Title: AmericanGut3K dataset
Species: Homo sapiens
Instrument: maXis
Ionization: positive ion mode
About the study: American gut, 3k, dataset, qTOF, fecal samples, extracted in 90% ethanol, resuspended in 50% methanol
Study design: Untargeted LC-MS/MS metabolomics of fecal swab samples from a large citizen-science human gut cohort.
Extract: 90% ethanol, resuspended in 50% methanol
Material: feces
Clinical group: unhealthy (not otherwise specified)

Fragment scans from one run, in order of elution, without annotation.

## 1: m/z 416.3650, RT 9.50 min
strong (>30%): 151.0751 416.3646
medium (5-30%): 150.0666 177.0919 191.1071
weak (<5%): 109.0666 109.0985 119.0848 122.0708 123.0818 124.1652 135.0797 147.0776 149.1047 152.0786 154.0599 165.0907 175.1148 177.1269 201.1243 201.1566 205.1235 206.1253 280.6923 290.1364 414.2927 414.3269 414.3825

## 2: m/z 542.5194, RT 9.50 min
strong (>30%): 270.2800 524.5073 525.5110 542.5137
medium (5-30%): 81.0690 97.1004 109.1026 116.0697 240.0138 252.2654 253.2756 254.2511 262.2504 264.2669 271.2787 272.2566 276.1016 281.2810 419.2420 479.2672 481.2738 506.4898 517.2956 518.3185 539.5410 540.3172 540.4454 540.5366

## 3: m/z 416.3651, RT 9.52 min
strong (>30%): 151.0752 416.3634
medium (5-30%): 80.9483 119.0863 150.0655 152.0780 160.0824 163.1107 191.1057 193.1246 215.1838 275.1930 284.8145 368.4291 399.2926 414.2984 414.3636
weak (<5%): 83.0838 107.0544 157.0586 165.0897 172.0920 174.1328 221.1369 276.2020 305.2729 395.7358 413.2132

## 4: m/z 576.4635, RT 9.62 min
strong (>30%): 576.4692
medium (5-30%): 87.0446 142.0724 148.0909 151.1165 163.1525 176.0877 189.1126 193.1967 199.1702 217.0771 265.2468 271.1327 279.2250 280.2389 282.2798 314.2495 324.3262 334.2354 352.2165 390.2804 501.2942 558.5364 573.3611 573.4048 573.5742 574.3763 574.5043

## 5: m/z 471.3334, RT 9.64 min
strong (>30%): 471.3285
medium (5-30%): 115.0747 125.0971 129.0934 159.0423 189.1647 223.2028 291.3019 468.2967 468.4122 469.3345 469.4599
weak (<5%): 79.0561 99.1143 167.1414 233.2192 274.1902 389.0036 393.0174 398.3377 403.0997 416.3543 433.4399 469.2456

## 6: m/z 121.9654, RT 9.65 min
strong (>30%): 121.9660
medium (5-30%): 98.9486

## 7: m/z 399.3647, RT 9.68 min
strong (>30%): 399.3647
medium (5-30%): 91.0572 97.0629 108.9127 109.0655 111.1105 123.1157 171.1170 239.2974 243.1726 319.3095 381.3106 396.4002 397.3383
weak (<5%): 119.0799 161.1329 163.1098 228.1593 297.3355 397.3722

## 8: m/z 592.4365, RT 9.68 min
strong (>30%): 165.0908 592.4312
medium (5-30%): 153.1709 160.1136 164.1188 177.0674 201.0928 205.1154 236.0907 238.1025 269.2250 280.1270 294.2116 307.2727 310.3084 311.2965 326.1453 375.3471 428.3603 429.3651 443.3802 473.2874 555.4594 555.5046 589.3561 589.5175 589.5916 590.4304

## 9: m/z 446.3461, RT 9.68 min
strong (>30%): 446.3436
medium (5-30%): 165.0909 234.1027 443.3442 444.3014 444.3480
weak (<5%): 107.0887 109.0968 119.0525 125.1261 137.0581 138.1003 152.0798 167.0678 177.0931 185.1344 225.0417 233.1565 262.1331 277.1848 291.3086 341.2104 399.2334 399.3665 400.2462 401.2366 416.2969 427.3470

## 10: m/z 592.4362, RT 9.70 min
strong (>30%): 592.4369
medium (5-30%): 109.0956 165.0923 177.0867 189.0865 326.1396 589.4167 589.5167 590.5201
weak (<5%): 83.0847 139.1111 163.1500 179.0948 202.0900 203.1080 204.1101 217.0172 237.2322 280.1296 281.1385 310.3015 311.2927 322.3170 462.3444 528.4060 554.3909 576.6690 590.4099

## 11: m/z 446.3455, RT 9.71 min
strong (>30%): 446.3443
medium (5-30%): 84.0873 85.1040 177.0901 177.1636 180.1053 181.0694 209.1904 249.1200 289.2894 388.2753 399.2398 443.3011 444.0247 444.3287 444.4547
weak (<5%): 96.0903 98.9781 111.1150 192.1052 263.1736 348.2373 378.3032 400.2233 407.3163 416.3002 419.3640 443.3528

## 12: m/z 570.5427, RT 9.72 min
strong (>30%): 284.2960 552.5346 553.5402 570.5458
medium (5-30%): 93.0712 108.1006 125.0948 149.1338 164.9302 188.0615 240.2822 254.2843 266.2830 267.2795 270.2702 281.7956 300.2806 302.3018 311.2908 312.3004 342.2971 374.3094 516.5137 529.3513 534.5167 554.5454 568.5281 568.5625

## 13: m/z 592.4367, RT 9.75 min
strong (>30%): 165.0885 592.4360
medium (5-30%): 177.0829 247.2413 265.2536 311.2967 312.1009 312.2989 589.3647 589.4170 589.5160 590.3221 590.4860 590.5199
weak (<5%): 191.0889 191.1656 201.0902 216.1026 253.2242 264.2693 280.1291 281.1432 327.3433 334.2376 417.3496 582.4428 589.5713 590.4403

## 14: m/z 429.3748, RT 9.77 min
strong (>30%): 165.0915 429.3731
medium (5-30%): 163.1115 166.0925 191.1073 205.1235 427.3042
weak (<5%): 85.1014 95.0896 136.0911 137.0951 149.0951 164.0838 167.0740 175.1142 176.0851 177.0890 187.1092 201.1246 207.1027 219.1379 220.1359 233.1545 289.2170 303.2360 303.2758 317.2423 411.3586

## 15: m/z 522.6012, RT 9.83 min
strong (>30%): 522.5999
medium (5-30%): 242.2475 508.5067
weak (<5%): 123.1140 147.1133 177.9081 201.1653 226.2399 240.2696 257.2672 266.2808 267.2864 270.2805 280.2789 284.3049 305.2922 389.0043 479.3257 490.4952 506.2785 507.0444 507.4192 508.3676 509.5050 519.4396 520.4228 520.4872 520.5528

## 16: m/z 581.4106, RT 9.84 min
strong (>30%): 581.4113
medium (5-30%): 219.1393 237.0696 282.2817 293.3039 298.3101 429.3288 578.5366 579.3626 579.4964
weak (<5%): 80.9455 135.0830 139.1091 167.1452 189.1599 192.0941 239.1541 266.2363 279.2641 282.3114 298.1822 313.2866 345.2639 472.3720 488.5149 495.4962 513.4130 578.4912

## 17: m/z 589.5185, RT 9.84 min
strong (>30%): 589.5187
medium (5-30%): 81.0683 165.0918 177.0793 247.2388 311.2943 326.1405 587.4143 587.5485
weak (<5%): 83.0843 97.1022 101.0775 111.0811 120.0821 122.0722 188.0736 201.0915 215.1343 238.2835 248.2393 256.1341 265.2531 274.9842 280.1499 315.2721 319.0345 333.2767 376.3998

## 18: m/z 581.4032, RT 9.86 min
strong (>30%): 101.0730 115.0788 177.1238 184.1086 189.0406 200.1176 219.1394 258.0094 265.2466 284.2656 299.3097 311.2914 461.2442 578.3885 578.5219 579.3849
medium (5-30%): 165.1660 191.1798 210.1077 211.0812 212.0813 265.0912 379.1137 390.0559 521.4670 536.1369 537.5370 565.5463

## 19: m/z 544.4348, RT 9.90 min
strong (>30%): 544.4351
medium (5-30%): 165.0905 190.0892 278.1399 498.4398 542.4522
weak (<5%): 89.0589 111.0536 151.0753 163.0735 166.0899 175.0726 206.1178 232.1373 264.2647 282.2844 284.2819 333.3349 429.3924 442.3642 479.3344 480.3350 505.5007 527.5298 536.5461 541.5380 542.3819 542.5555

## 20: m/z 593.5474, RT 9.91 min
strong (>30%): 311.2951 590.5197
medium (5-30%): 95.0866 135.1176 165.0900 247.2414 248.2444 265.2537 312.2944 590.4741 591.5153
weak (<5%): 83.0771 85.1004 97.0624 137.0999 153.0812 153.1295 165.1685 203.1056 279.2264 310.3128 313.3048 326.1334 335.2817 454.3197 591.3176 591.4569 591.6613

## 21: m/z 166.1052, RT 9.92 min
strong (>30%): 124.0880
medium (5-30%): 83.0546 85.0387 125.0738
weak (<5%): 84.0457 110.0604 120.0744 123.0893 126.0643 148.0798 149.0814

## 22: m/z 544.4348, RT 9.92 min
strong (>30%): 544.4319
medium (5-30%): 116.0722 159.1288 165.0920 178.0862 266.1312 278.1336
weak (<5%): 140.1702 150.1003 166.0909 177.0852 192.1703 199.0916 232.1354 258.1629 259.1016 343.3048 445.3569 451.2667 479.3486 498.4256 501.4991 513.8364 527.5245 540.5362 541.4318 541.5359 542.4124

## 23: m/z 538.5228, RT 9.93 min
strong (>30%): 264.2689 268.2642 520.5140 521.5166
medium (5-30%): 81.0743 95.0921 101.0705 144.9980 165.1671 181.1091 228.0647 252.2716 256.2626 265.2280 265.2690 281.2914 282.2734 283.2818 297.3563 299.3115 502.4972 522.5123 522.5429 523.3959 536.4330 536.5098 536.6133
weak (<5%): 257.2682

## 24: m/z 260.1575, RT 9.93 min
strong (>30%): 90.9806 175.0615 176.0740 188.0678
medium (5-30%): 115.0539 146.0517 147.0734 174.0653 175.0355 229.1316 258.2310 258.2768

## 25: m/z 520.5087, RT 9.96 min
strong (>30%): 264.2688 265.2737 520.5120
medium (5-30%): 103.0149 123.1194 236.2301 252.2652 282.2838 283.2778 502.4938 503.5047 517.3454 517.5468 518.5538
weak (<5%): 83.0816 86.1095 97.1013 211.2116 239.2154 240.2602 242.2831 254.2639 284.2825 296.3037 311.2938 487.4360 517.5104 518.5131

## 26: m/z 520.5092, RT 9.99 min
strong (>30%): 264.2683 520.5117
medium (5-30%): 252.2697 265.2697 282.2787 502.4849 518.5582
weak (<5%): 81.0686 85.0618 85.0988 109.1034 111.1201 135.1205 174.0930 240.2035 299.0552 307.3050 440.2470 479.3250 490.5010 500.4741 503.5115 503.5589 517.2477 517.3200 517.3552 518.3404 518.3782

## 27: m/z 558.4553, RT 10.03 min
strong (>30%): 558.4495
medium (5-30%): 87.0436 124.0882 160.0938 165.0898 169.1374 173.1595 183.0626 198.0904 217.1229 246.1490 247.1565 280.1530 292.1567 293.1458 309.3130 386.3805 415.2420 461.3490 521.1878 556.3653 556.4738 556.5180
weak (<5%): 101.0685 122.0889 178.0792 211.0868 411.2655

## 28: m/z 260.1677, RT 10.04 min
strong (>30%): 260.1653
medium (5-30%): 90.9785 120.0888 156.0805 175.0646 188.0703 190.9000 258.2819
weak (<5%): 175.0094 176.0645 189.0751

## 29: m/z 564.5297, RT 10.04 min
strong (>30%): 264.2671 546.5234
medium (5-30%): 166.0937 214.1417 252.2706 262.2510 265.2782 282.2801 390.2588 547.5303 548.5335 561.3257 561.3886 562.3273 562.3695
weak (<5%): 126.1130 135.1159 166.1174 178.0858 247.2453 266.2675 284.2921 311.2898 312.2932 515.3240 528.5056 530.5417 561.5897

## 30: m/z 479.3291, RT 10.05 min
strong (>30%): 479.3250
medium (5-30%): 124.9409 163.1481 165.0588 170.0619 176.0685 177.0905 188.0826 189.0938 197.1941 206.0945 216.7840 250.1445 291.1903 293.3079 311.1366 431.3373 432.3519 435.3587 440.9873 476.4232 476.5019 477.3098 477.4986
weak (<5%): 98.9817 267.1683 404.9959 419.2539

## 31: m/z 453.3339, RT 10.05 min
strong (>30%): 187.0364 453.3339
medium (5-30%): 90.9806 158.1118 170.0976 188.0459 195.1725 200.1695 239.2824 242.0731 327.3159 450.4635
weak (<5%): 155.0768 186.0299 186.9336 205.0513 352.1569 352.3020 385.2549 391.2821 412.2664 436.3832 450.5048 451.2665

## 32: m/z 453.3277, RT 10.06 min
strong (>30%): 187.0356 453.3323
medium (5-30%): 121.1004 205.0509 374.8371 385.0840 387.9799 450.3654 450.4605 451.4525 451.4940
weak (<5%): 87.0449 90.9766 98.9966 100.9885 169.0942 233.2493 255.2474 269.3025 393.2098 396.3843 411.2896 451.4036

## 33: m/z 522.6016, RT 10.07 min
strong (>30%): 522.5948
medium (5-30%): 479.3199 520.5792
weak (<5%): 139.0756 205.1031 226.1008 236.1540 250.2451 261.1715 264.2710 268.2931 403.2832 459.4730 463.2986 465.0273 466.2405 477.5184 481.3354 487.2520 495.5198 501.5136 519.3357 519.5478 520.3676 520.4125 520.4593 520.4912 520.5331

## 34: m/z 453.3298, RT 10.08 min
strong (>30%): 187.0366 453.3326
medium (5-30%): 87.0911 152.0464 188.0449 191.1059 389.2525 417.2181 429.1689
weak (<5%): 187.1053 189.0984 190.0435 282.0064 319.0551 392.9345 434.3563 450.4651 451.0016 451.4360

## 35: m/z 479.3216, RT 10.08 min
strong (>30%): 432.3559 479.3237
medium (5-30%): 124.9396 165.0543 189.1646 413.2360 431.3572 465.3195 471.2263 477.4279
weak (<5%): 98.9030 98.9824 171.1388 179.0626 208.8210 226.2506 229.2685 254.2871 267.1765 298.0110 311.1356 338.8521 392.4194 399.2199 436.9830 437.3474 476.4897 477.3722

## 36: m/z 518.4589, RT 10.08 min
strong (>30%): 515.3632 516.3574 516.5283
medium (5-30%): 84.0485 125.1327 167.0728 179.1584 206.1608 216.9274 237.1405 253.2717 264.2601 265.2752 319.3054 343.7556 345.1615 369.1479 369.2337 375.3751 450.9955 453.0496 459.1500 469.3174 475.3880 479.3303 499.4942 503.4000 515.5331

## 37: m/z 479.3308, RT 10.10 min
strong (>30%): 167.0688 201.1208 233.0238 240.9630 252.1742 256.3072 267.1428 284.3271 311.1423 334.9785 421.1930 422.3696 432.2749 432.3502 433.9960 476.3870 476.4419 476.5068 477.2921
medium (5-30%): 436.3871 460.3459

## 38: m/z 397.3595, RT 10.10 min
strong (>30%): 187.1228 397.3604
medium (5-30%): 125.1348 224.0715 237.1373 382.3321 395.2267
weak (<5%): 131.0726 170.0813 171.0277 174.1116 186.1117 188.1259 267.1172 311.1185 311.1721 352.3176 379.3043

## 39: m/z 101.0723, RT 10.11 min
strong (>30%): 101.0697
weak (<5%): 82.0646

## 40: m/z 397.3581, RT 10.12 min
strong (>30%): 187.1251 397.3600
medium (5-30%): 141.0935 188.1246 379.3174 395.2289
weak (<5%): 131.0679 138.0598 163.0040 172.0960 174.1179 198.1193 267.1046 286.8559 329.0982 331.1837 335.2043 394.8158 395.2011 395.3327 395.4308

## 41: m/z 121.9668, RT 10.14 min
strong (>30%): 121.9669
weak (<5%): 105.0714

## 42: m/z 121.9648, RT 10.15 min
strong (>30%): 121.9650
weak (<5%): 100.9455 103.9536

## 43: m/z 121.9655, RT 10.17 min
strong (>30%): 121.9653
weak (<5%): 122.0725 122.0973

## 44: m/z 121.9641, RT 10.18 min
strong (>30%): 121.9662
weak (<5%): 103.9552

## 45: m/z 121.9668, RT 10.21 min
strong (>30%): 121.9661
weak (<5%): 80.9371

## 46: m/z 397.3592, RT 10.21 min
strong (>30%): 187.1242 397.3549
medium (5-30%): 99.9310 107.0624 146.0998 172.1028 188.1308 311.2951 354.2316 395.2094
weak (<5%): 171.0914 186.1136 226.9453 243.2827 382.3366 395.3368

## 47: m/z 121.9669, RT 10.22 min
strong (>30%): 121.9657
weak (<5%): 103.0919

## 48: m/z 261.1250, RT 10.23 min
strong (>30%): 90.9756 138.1056 147.0641 175.0627 176.0669 189.0964 202.0917
medium (5-30%): 160.1144

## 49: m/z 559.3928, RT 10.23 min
strong (>30%): 117.0714 165.0931 191.1052 201.0874 226.1174 231.1289 247.1545 340.7895 459.2961 515.3173 520.5916 557.4725 557.5171
medium (5-30%): 99.0727 139.0193 180.1141 196.0867 204.0852 226.9502 234.1716 312.2952 337.1770 387.2375 427.5039 511.4165 540.4388 543.4793 557.4388

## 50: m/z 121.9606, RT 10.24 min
strong (>30%): 120.0650

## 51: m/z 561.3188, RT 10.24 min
strong (>30%): 165.0900 558.4563 559.3821
medium (5-30%): 117.0927 124.0872 177.0735 178.0840 190.0850 191.1082 198.0854 246.1469 292.1562 300.2290 303.2623 310.3081 394.1619 443.3699 458.3617 501.3230 512.4587 542.4092 543.4670 559.4661 559.5292
weak (<5%): 163.0745 176.0678 231.1217 278.2816
